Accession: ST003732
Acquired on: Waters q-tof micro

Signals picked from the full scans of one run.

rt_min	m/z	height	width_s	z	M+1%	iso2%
8.19	808.777	7.7e3	2	1	59	-
8.19	858.801	1.8e3	2	1	59	-
8.19	313.273	1.5e3	3	-	-	-
8.19	708.516	1.5e3	2	1	54	-
8.20	942.856	2.0e3	2	-	-	-
8.20	912.830	1.7e3	1	-	-	-
8.20	863.784	2.5e3	2	-	-	-
8.20	958.861	1.8e3	4	-	-	-
8.20	966.848	1.6e3	6	-	-	-
8.20	957.847	1.4e3	2	-	-	-
8.21	958.900	1.9e3	2	-	-	-
8.21	966.872	1.3e3	4	-	-	-
8.22	894.794	1.3e3	2	-	-	-
8.22	925.753	8.8e3	4	-	-	-
8.22	1053.928	2.2e3	2	-	-	-
8.22	859.776	2.0e3	4	-	-	-
8.22	976.772	1.5e3	4	-	-	-
8.22	949.760	6.2e3	14	1	62	-
8.22	603.535	3.3e3	2	-	-	-
8.22	959.883	1.6e3	3	-	-	-
8.23	910.821	9.0e3	3	1	63	24
8.23	915.776	2.0e3	2	-	-	-
8.23	890.820	1.9e3	2	-	-	-
8.23	935.788	1.5e3	2	-	-	-
8.23	933.871	2.9e3	3	-	-	-
8.23	886.843	1.4e3	2	-	-	-
8.23	960.850	1.5e3	3	1	65	-
8.24	578.522	3.5e3	4	-	-	-
8.24	884.802	1.1e4	3	1	65	16
8.24	874.719	3.3e3	3	-	-	-
8.24	907.856	3.1e3	2	-	-	-
8.24	971.861	1.5e3	2	-	-	-
8.24	890.757	1.5e3	2	-	-	-
8.24	920.831	2.3e3	2	-	-	-
8.25	577.520	9.8e3	3	-	-	-
8.25	889.770	2.6e3	3	-	-	-
8.25	975.766	1.8e3	4	-	-	-
8.25	960.808	1.4e3	4	-	-	-
8.25	880.822	1.1e4	4	-	-	-
8.25	833.764	1.3e3	3	-	-	-
